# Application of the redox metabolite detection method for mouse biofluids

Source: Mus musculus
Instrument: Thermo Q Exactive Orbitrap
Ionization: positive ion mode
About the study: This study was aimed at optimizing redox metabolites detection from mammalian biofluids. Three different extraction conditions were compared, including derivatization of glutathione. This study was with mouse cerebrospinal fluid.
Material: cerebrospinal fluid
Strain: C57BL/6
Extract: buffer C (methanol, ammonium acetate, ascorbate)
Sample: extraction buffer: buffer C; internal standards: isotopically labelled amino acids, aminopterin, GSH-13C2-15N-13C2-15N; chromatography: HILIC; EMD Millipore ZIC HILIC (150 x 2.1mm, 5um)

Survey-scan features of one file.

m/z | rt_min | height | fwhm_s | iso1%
236.172 | 12.60 | 1.7e4 | 9 | -
260.979 | 12.60 | 1.6e4 | 9 | -
180.102 | 12.60 | 1.5e4 | 20 | -
162.961 | 12.64 | 4.8e4 | 20 | -
148.025 | 12.64 | 2.0e4 | 11 | -
225.196 | 12.64 | 1.8e4 | 28 | -
155.081 | 12.64 | 1.5e4 | 22 | -
174.001 | 12.64 | 1.5e4 | 9 | -
184.943 | 12.67 | 5.0e4 | 24 | -
247.226 | 12.67 | 2.4e4 | 18 | -
118.068 | 12.67 | 2.1e4 | 50 | -
213.185 | 12.67 | 2.0e4 | 9 | -
405.299 | 12.67 | 2.0e4 | 31 | -
304.899 | 12.67 | 1.9e4 | 37 | -
277.994 | 12.67 | 1.9e4 | 13 | -
252.123 | 12.67 | 1.9e4 | 13 | -
352.921 | 12.67 | 1.8e4 | 18 | -
115.075 | 12.67 | 1.7e4 | 15 | -
326.146 | 12.67 | 1.5e4 | 9 | -
415.211 | 12.67 | 1.5e4 | 15 | -
196.980 | 12.71 | 2.9e4 | 39 | -
168.123 | 12.71 | 2.7e4 | 55 | -
181.122 | 12.71 | 2.6e4 | 20 | -
172.097 | 12.71 | 2.4e4 | 13 | -
183.138 | 12.71 | 2.1e4 | 13 | -
251.046 | 12.71 | 2.0e4 | 15 | -
120.065 | 12.71 | 1.9e4 | 13 | -
344.891 | 12.71 | 1.6e4 | 22 | -
124.041 | 12.75 | 3.0e4 | 215 | -
493.349 | 12.75 | 2.4e4 | 9 | -
164.128 | 12.75 | 2.1e4 | 26 | -
166.046 | 12.75 | 1.7e4 | 9 | -
362.211 | 12.78 | 1.9e4 | 20 | -
166.107 | 12.78 | 1.9e4 | 53 | -
195.138 | 12.78 | 1.8e4 | 9 | -
196.133 | 12.78 | 1.7e4 | 18 | -
200.172 | 12.78 | 1.7e4 | 13 | -
137.071 | 12.78 | 1.6e4 | 13 | -
200.201 | 12.82 | 2.2e4 | 11 | -
166.098 | 12.82 | 2.0e4 | 13 | -
157.028 | 12.82 | 1.7e4 | 22 | -
532.384 | 12.82 | 1.7e4 | 13 | -
686.200 | 12.82 | 1.6e4 | 11 | -
116.071 | 12.86 | 4.3e4 | 28 | -
133.097 | 12.86 | 3.0e4 | 20 | -
125.038 | 12.86 | 3.0e4 | 13 | -
373.037 | 12.86 | 2.7e4 | 15 | -
268.104 | 12.86 | 2.6e4 | 22 | -
492.404 | 12.86 | 2.4e4 | 77 | -
169.133 | 12.86 | 2.4e4 | 44 | -
214.180 | 12.86 | 2.3e4 | 53 | -
360.362 | 12.86 | 2.2e4 | 11 | -
576.410 | 12.86 | 2.2e4 | 22 | -
203.143 | 12.86 | 2.2e4 | 15 | -
173.165 | 12.86 | 2.1e4 | 39 | -
191.128 | 12.86 | 1.9e4 | 35 | -
155.118 | 12.86 | 1.9e4 | 26 | -
210.196 | 12.86 | 1.8e4 | 20 | -
322.295 | 12.86 | 1.8e4 | 9 | -
142.939 | 12.86 | 1.7e4 | 11 | -
220.133 | 12.86 | 1.7e4 | 9 | -
126.091 | 12.86 | 1.6e4 | 22 | -
198.112 | 12.86 | 1.5e4 | 9 | -
278.268 | 12.86 | 1.5e4 | 22 | -
230.139 | 12.86 | 1.5e4 | 11 | -
150.027 | 12.89 | 2.8e4 | 81 | -
180.044 | 12.89 | 2.4e4 | 81 | -
241.154 | 12.89 | 2.3e4 | 53 | -
332.999 | 12.89 | 2.3e4 | 72 | -
196.105 | 12.89 | 2.1e4 | 61 | -
366.066 | 12.89 | 1.9e4 | 24 | -
125.060 | 12.89 | 1.7e4 | 11 | -
368.082 | 12.93 | 3.0e4 | 15 | -
322.910 | 12.93 | 3.0e4 | 37 | -
204.087 | 12.93 | 2.9e4 | 11 | -
351.055 | 12.93 | 2.3e4 | 13 | -
239.128 | 12.93 | 2.2e4 | 20 | -
87.044 | 12.93 | 1.6e4 | 15 | -
202.933 | 12.93 | 1.4e4 | 13 | -
347.072 | 12.96 | 5.6e4 | 20 | -
98.984 | 12.96 | 4.2e4 | 39 | -
211.169 | 12.96 | 2.5e4 | 33 | -
115.075 | 12.96 | 2.4e4 | 18 | -
327.078 | 12.96 | 2.2e4 | 28 | -
550.217 | 12.96 | 1.7e4 | 20 | -
170.117 | 12.96 | 1.5e4 | 9 | -
180.159 | 13.00 | 2.5e4 | 26 | -
369.054 | 13.00 | 2.3e4 | 13 | -
145.122 | 13.00 | 2.1e4 | 9 | -
203.183 | 13.00 | 1.9e4 | 20 | -
251.046 | 13.00 | 1.6e4 | 18 | -
206.067 | 13.04 | 3.3e4 | 85 | -
173.117 | 13.04 | 2.1e4 | 11 | -
120.089 | 13.04 | 1.9e4 | 13 | -
181.159 | 13.04 | 1.8e4 | 9 | -
435.300 | 13.04 | 1.6e4 | 15 | -
137.984 | 13.07 | 4.6e4 | 304 | -
236.897 | 13.07 | 3.8e4 | 213 | -
308.885 | 13.07 | 3.5e4 | 57 | -
138.055 | 13.07 | 2.4e4 | 101 | -
280.162 | 13.07 | 2.3e4 | 39 | -
532.384 | 13.07 | 2.2e4 | 35 | -
178.123 | 13.07 | 2.1e4 | 9 | -
121.101 | 13.07 | 2.0e4 | 11 | -
190.050 | 13.07 | 2.0e4 | 18 | -
196.133 | 13.07 | 1.7e4 | 13 | -
187.097 | 13.07 | 1.6e4 | 9 | -
415.211 | 13.07 | 1.5e4 | 13 | -
340.881 | 13.07 | 1.5e4 | 15 | -
197.008 | 13.11 | 2.9e4 | 120 | -
220.919 | 13.11 | 2.7e4 | 18 | -
344.891 | 13.11 | 2.2e4 | 26 | -
193.122 | 13.11 | 2.1e4 | 28 | -
131.162 | 13.11 | 2.1e4 | 28 | -
316.188 | 13.11 | 1.9e4 | 24 | -
284.222 | 13.11 | 1.6e4 | 9 | -
155.070 | 13.11 | 1.4e4 | 9 | -
416.373 | 13.15 | 2.4e4 | 42 | -
157.028 | 13.15 | 2.1e4 | 9 | -
237.196 | 13.15 | 2.1e4 | 35 | -
304.936 | 13.15 | 2.1e4 | 37 | -
221.017 | 13.15 | 1.8e4 | 37 | -
218.949 | 13.15 | 1.8e4 | 24 | -
521.380 | 13.15 | 1.7e4 | 13 | -
438.378 | 13.15 | 1.7e4 | 13 | -
234.134 | 13.15 | 1.6e4 | 9 | -
217.180 | 13.15 | 1.6e4 | 9 | -
99.055 | 13.15 | 1.5e4 | 15 | -
232.042 | 13.18 | 2.8e4 | 53 | -
179.064 | 13.18 | 2.7e4 | 105 | -
181.122 | 13.18 | 2.7e4 | 13 | -
294.227 | 13.18 | 2.2e4 | 33 | -
304.899 | 13.18 | 2.1e4 | 11 | -
163.112 | 13.18 | 2.0e4 | 15 | -
360.362 | 13.18 | 2.0e4 | 11 | -
171.959 | 13.18 | 1.6e4 | 15 | -
154.050 | 13.18 | 1.6e4 | 9 | -
234.982 | 13.22 | 2.8e4 | 15 | -
187.133 | 13.22 | 2.4e4 | 20 | -
125.037 | 13.22 | 2.3e4 | 11 | -
148.025 | 13.22 | 2.0e4 | 15 | -
202.933 | 13.22 | 1.9e4 | 18 | -
476.198 | 13.22 | 1.9e4 | 15 | -
118.050 | 13.22 | 1.7e4 | 20 | -
129.127 | 13.22 | 1.7e4 | 18 | -
116.053 | 13.22 | 1.7e4 | 22 | -
220.133 | 13.22 | 1.7e4 | 9 | -
189.135 | 13.22 | 1.6e4 | 18 | -
142.939 | 13.22 | 1.6e4 | 22 | -
400.886 | 13.22 | 1.6e4 | 22 | -
182.165 | 13.22 | 1.4e4 | 13 | -
186.185 | 13.26 | 2.4e4 | 68 | -
79.021 | 13.26 | 2.1e4 | 26 | -
196.118 | 13.26 | 1.9e4 | 13 | -
154.086 | 13.26 | 1.8e4 | 33 | -
167.143 | 13.26 | 1.8e4 | 15 | -
278.268 | 13.29 | 2.4e4 | 9 | -
120.024 | 13.29 | 1.9e4 | 33 | -
251.046 | 13.29 | 1.9e4 | 11 | -
129.091 | 13.29 | 1.8e4 | 31 | -
208.045 | 13.29 | 1.6e4 | 13 | -
186.912 | 13.29 | 1.6e4 | 13 | -
133.101 | 13.29 | 1.5e4 | 13 | -
178.903 | 13.29 | 1.5e4 | 13 | -
244.932 | 13.33 | 4.6e4 | 205 | -
251.070 | 13.33 | 2.8e4 | 31 | -
256.983 | 13.33 | 2.3e4 | 24 | -
166.097 | 13.33 | 2.1e4 | 15 | -
172.097 | 13.33 | 2.1e4 | 18 | -
121.101 | 13.33 | 2.0e4 | 9 | -
128.071 | 13.33 | 1.9e4 | 22 | -
115.075 | 13.33 | 1.9e4 | 20 | -
157.086 | 13.33 | 1.9e4 | 66 | -
116.002 | 13.33 | 1.8e4 | 9 | -
200.173 | 13.33 | 1.7e4 | 18 | -
141.066 | 13.33 | 1.5e4 | 11 | -
166.046 | 13.33 | 1.5e4 | 11 | -
275.164 | 13.33 | 1.5e4 | 9 | -
297.057 | 13.33 | 1.4e4 | 11 | -
759.220 | 13.37 | 2.1e4 | 26 | -
260.912 | 13.37 | 2.0e4 | 39 | -
151.075 | 13.37 | 2.0e4 | 20 | -
378.900 | 13.37 | 1.9e4 | 22 | -
144.102 | 13.37 | 1.9e4 | 20 | -
448.349 | 13.37 | 1.9e4 | 24 | -
332.005 | 13.40 | 2.2e4 | 55 | -
138.091 | 13.40 | 2.1e4 | 31 | -
620.435 | 13.40 | 1.9e4 | 22 | -
318.900 | 13.40 | 1.7e4 | 11 | -
137.071 | 13.40 | 1.5e4 | 20 | -
196.980 | 13.44 | 2.4e4 | 18 | -
117.102 | 13.44 | 2.1e4 | 11 | -
116.107 | 13.44 | 2.0e4 | 20 | -
145.122 | 13.44 | 1.7e4 | 13 | -
247.226 | 13.44 | 1.7e4 | 22 | -
150.091 | 13.44 | 1.7e4 | 9 | -
161.128 | 13.48 | 5.3e4 | 26 | -
252.123 | 13.48 | 2.1e4 | 37 | -
170.925 | 13.48 | 2.0e4 | 20 | -
322.295 | 13.48 | 1.8e4 | 24 | -
239.128 | 13.48 | 1.8e4 | 15 | -
150.128 | 13.48 | 1.7e4 | 18 | -
166.064 | 13.48 | 1.6e4 | 26 | -
125.037 | 13.51 | 3.6e4 | 9 | -
83.060 | 13.51 | 2.6e4 | 48 | -
159.065 | 13.51 | 2.0e4 | 70 | -
391.035 | 13.51 | 2.0e4 | 11 | -
212.986 | 13.51 | 1.8e4 | 11 | -
576.409 | 13.51 | 1.8e4 | 24 | -
182.024 | 13.51 | 1.8e4 | 11 | -
129.066 | 13.51 | 1.7e4 | 13 | -
185.092 | 13.55 | 5.6e4 | 35 | -
369.053 | 13.55 | 3.4e4 | 18 | -
203.143 | 13.55 | 2.2e4 | 15 | -
142.086 | 13.55 | 2.2e4 | 24 | -
183.138 | 13.55 | 2.1e4 | 61 | -
155.118 | 13.55 | 1.9e4 | 13 | -
171.959 | 13.55 | 1.9e4 | 9 | -
557.246 | 13.55 | 1.9e4 | 15 | -
112.039 | 13.59 | 2.4e4 | 13 | -
422.866 | 13.59 | 1.6e4 | 20 | -
136.076 | 13.59 | 1.5e4 | 11 | -
759.220 | 13.62 | 2.3e4 | 18 | 75
352.921 | 13.62 | 2.2e4 | 26 | -
120.089 | 13.62 | 2.1e4 | 33 | -
181.122 | 13.62 | 2.1e4 | 31 | -
204.087 | 13.62 | 1.8e4 | 37 | -
203.183 | 13.62 | 1.8e4 | 15 | -
151.075 | 13.62 | 1.8e4 | 9 | -
198.112 | 13.62 | 1.7e4 | 15 | -
213.185 | 13.62 | 1.6e4 | 15 | -
163.112 | 13.62 | 1.5e4 | 20 | -
173.165 | 13.66 | 2.0e4 | 22 | -
193.159 | 13.66 | 1.7e4 | 15 | -
539.162 | 13.66 | 1.6e4 | 9 | -
98.984 | 13.69 | 4.1e4 | 30 | -
180.087 | 13.69 | 2.3e4 | 15 | -
200.173 | 13.69 | 1.8e4 | 20 | -
177.112 | 13.69 | 1.8e4 | 18 | -
220.925 | 13.69 | 1.7e4 | 13 | -
304.936 | 13.73 | 2.1e4 | 157 | -
196.133 | 13.73 | 1.9e4 | 31 | -
195.138 | 13.73 | 1.9e4 | 13 | -
121.101 | 13.73 | 1.6e4 | 20 | -
128.071 | 13.77 | 2.2e4 | 9 | -
169.134 | 13.77 | 2.0e4 | 13 | -
832.238 | 13.77 | 1.4e4 | 15 | -
125.038 | 13.80 | 2.7e4 | 30 | -
120.024 | 13.80 | 2.6e4 | 15 | -
131.162 | 13.80 | 2.3e4 | 26 | -
214.091 | 13.80 | 2.1e4 | 9 | -
174.998 | 13.80 | 2.0e4 | 22 | -
182.009 | 13.80 | 2.0e4 | 11 | -
416.373 | 13.80 | 1.8e4 | 11 | -
405.299 | 13.80 | 1.6e4 | 18 | -
127.075 | 13.84 | 3.3e4 | 273 | -
304.899 | 13.84 | 2.8e4 | 53 | -
251.070 | 13.84 | 2.1e4 | 154 | -
493.349 | 13.84 | 2.1e4 | 15 | -
155.081 | 13.84 | 2.1e4 | 13 | -
84.044 | 13.84 | 1.9e4 | 15 | -
214.180 | 13.84 | 1.6e4 | 13 | -
154.050 | 13.84 | 1.6e4 | 9 | -
203.955 | 13.88 | 4.6e4 | 257 | -
190.050 | 13.88 | 2.7e4 | 97 | -
268.104 | 13.88 | 2.6e4 | 153 | -
327.077 | 13.88 | 2.5e4 | 85 | -
366.066 | 13.88 | 2.4e4 | 21 | -
188.129 | 13.88 | 2.3e4 | 31 | -
191.128 | 13.88 | 2.2e4 | 13 | -
545.460 | 13.88 | 2.1e4 | 113 | -
168.138 | 13.88 | 1.9e4 | 46 | -
620.435 | 13.88 | 1.9e4 | 9 | -
180.087 | 13.88 | 1.8e4 | 43 | -
136.076 | 13.88 | 1.6e4 | 9 | -
332.005 | 13.91 | 2.5e4 | 85 | -
180.044 | 13.91 | 2.4e4 | 156 | -
316.188 | 13.91 | 1.9e4 | 69 | -
116.002 | 13.91 | 1.6e4 | 13 | -
200.164 | 13.95 | 2.9e4 | 65 | -
74.097 | 13.95 | 2.2e4 | 22 | -
492.404 | 13.95 | 2.2e4 | 47 | -
204.087 | 13.95 | 1.8e4 | 18 | -
203.223 | 13.99 | 3.5e4 | 142 | -
280.104 | 13.99 | 2.9e4 | 83 | -
242.985 | 13.99 | 2.4e4 | 25 | -
403.305 | 13.99 | 2.4e4 | 53 | -
232.042 | 13.99 | 2.3e4 | 33 | -
101.071 | 13.99 | 2.3e4 | 54 | -
355.154 | 13.99 | 2.1e4 | 42 | -
156.077 | 13.99 | 2.1e4 | 25 | -
535.264 | 13.99 | 1.8e4 | 46 | -
415.211 | 13.99 | 1.8e4 | 43 | -
156.102 | 13.99 | 1.7e4 | 19 | -
488.357 | 13.99 | 1.4e4 | 14 | -
181.159 | 13.99 | 1.4e4 | 33 | -
177.039 | 14.02 | 2.2e4 | 9 | -
196.980 | 14.02 | 2.0e4 | 58 | -
83.060 | 14.02 | 1.9e4 | 73 | -
244.190 | 14.02 | 1.9e4 | 31 | -
400.885 | 14.02 | 1.9e4 | 19 | -
278.268 | 14.02 | 1.8e4 | 28 | -
129.102 | 14.05 | 3.9e4 | 22 | -
187.132 | 14.05 | 2.4e4 | 63 | -
175.112 | 14.05 | 2.4e4 | 86 | -
210.108 | 14.05 | 1.9e4 | 17 | -
212.986 | 14.05 | 1.8e4 | 17 | -
760.218 | 14.05 | 1.7e4 | 7 | -
187.096 | 14.05 | 1.5e4 | 36 | -
197.117 | 14.05 | 1.5e4 | 14 | -
225.196 | 14.07 | 2.2e4 | 75 | -
291.023 | 14.07 | 1.9e4 | 9 | -
493.349 | 14.07 | 1.9e4 | 24 | -
172.141 | 14.07 | 1.6e4 | 17 | -
154.948 | 14.07 | 1.6e4 | 15 | -
132.102 | 14.07 | 1.6e4 | 13 | -
337.033 | 14.07 | 1.6e4 | 18 | -
231.069 | 14.10 | 5.9e4 | 22 | -
209.075 | 14.10 | 3.2e4 | 21 | -
685.201 | 14.10 | 3.1e4 | 67 | -
297.040 | 14.10 | 2.6e4 | 21 | -
363.046 | 14.10 | 2.4e4 | 17 | -
277.179 | 14.10 | 1.5e4 | 14 | -
832.238 | 14.10 | 1.5e4 | 10 | -
312.167 | 14.10 | 1.4e4 | 18 | -
226.086 | 14.12 | 3.0e4 | 19 | -
213.185 | 14.12 | 2.9e4 | 190 | -
267.112 | 14.12 | 2.8e4 | 20 | -
178.123 | 14.12 | 2.4e4 | 136 | -
252.159 | 14.12 | 2.0e4 | 47 | -
141.066 | 14.12 | 2.0e4 | 47 | -
154.124 | 14.15 | 4.4e4 | 19 | -
177.109 | 14.15 | 4.0e4 | 19 | -
344.892 | 14.15 | 2.2e4 | 103 | -
182.024 | 14.15 | 2.1e4 | 21 | -
239.083 | 14.15 | 2.1e4 | 15 | -
121.040 | 14.15 | 2.1e4 | 42 | -
174.112 | 14.15 | 1.8e4 | 18 | -
664.461 | 14.15 | 1.4e4 | 12 | -
199.091 | 14.17 | 6.6e4 | 21 | -
179.064 | 14.17 | 3.3e4 | 112 | -
84.081 | 14.17 | 3.2e4 | 19 | -
435.300 | 14.17 | 2.0e4 | 42 | -
99.055 | 14.17 | 1.7e4 | 17 | -
178.903 | 14.17 | 1.5e4 | 14 | -
126.091 | 14.17 | 1.5e4 | 9 | -
246.181 | 14.20 | 8.3e4 | 21 | -
225.052 | 14.20 | 2.7e4 | 22 | -
87.044 | 14.20 | 1.9e4 | 22 | -
150.128 | 14.20 | 1.8e4 | 24 | -
191.103 | 14.20 | 1.7e4 | 15 | -
189.122 | 14.20 | 1.7e4 | 9 | -
576.409 | 14.20 | 1.5e4 | 23 | -
331.016 | 14.20 | 1.5e4 | 19 | -
415.042 | 14.20 | 1.4e4 | 14 | -
136.076 | 14.22 | 2.2e4 | 91 | -
165.127 | 14.22 | 1.9e4 | 21 | -
217.180 | 14.22 | 1.7e4 | 56 | -
155.070 | 14.22 | 1.5e4 | 26 | -
256.263 | 14.25 | 3.4e4 | 313 | -
557.246 | 14.25 | 2.2e4 | 34 | -
283.225 | 14.25 | 1.9e4 | 14 | -
127.087 | 14.25 | 1.8e4 | 14 | -
170.117 | 14.27 | 2.1e4 | 33 | -
521.380 | 14.27 | 1.7e4 | 8 | -
175.131 | 14.27 | 1.6e4 | 20 | -
220.199 | 14.27 | 1.6e4 | 21 | -
620.435 | 14.27 | 1.6e4 | 36 | -
137.071 | 14.30 | 2.5e4 | 50 | -
186.912 | 14.30 | 1.9e4 | 57 | -
121.086 | 14.30 | 1.7e4 | 17 | -
220.925 | 14.30 | 1.7e4 | 35 | -
482.404 | 14.30 | 1.7e4 | 41 | -
165.087 | 14.30 | 1.5e4 | 31 | -
165.091 | 14.30 | 1.5e4 | 29 | -
174.998 | 14.30 | 1.5e4 | 8 | -
121.065 | 14.30 | 1.4e4 | 20 | -
140.959 | 14.32 | 3.4e4 | 244 | -
532.384 | 14.32 | 2.0e4 | 64 | -
179.990 | 14.32 | 1.7e4 | 31 | -
150.091 | 14.32 | 1.6e4 | 23 | -
155.982 | 14.35 | 2.1e4 | 18 | -
155.047 | 14.35 | 2.0e4 | 193 | -
200.201 | 14.35 | 2.0e4 | 36 | -
137.060 | 14.35 | 1.9e4 | 20 | -
212.986 | 14.35 | 1.8e4 | 12 | -
144.102 | 14.35 | 1.6e4 | 24 | -
122.006 | 14.38 | 5.0e4 | 338 | -
98.984 | 14.38 | 3.8e4 | 26 | -
421.321 | 14.38 | 3.2e4 | 160 | -
489.397 | 14.38 | 2.6e4 | 78 | -
572.487 | 14.38 | 1.9e4 | 63 | -
465.376 | 14.38 | 1.6e4 | 24 | -
211.096 | 14.38 | 1.6e4 | 27 | -
213.148 | 14.38 | 1.6e4 | 9 | -
446.119 | 14.38 | 1.4e4 | 23 | -
116.053 | 14.40 | 2.0e4 | 51 | -
129.127 | 14.40 | 1.9e4 | 39 | -
133.086 | 14.40 | 1.7e4 | 9 | -
210.170 | 14.40 | 1.7e4 | 20 | -
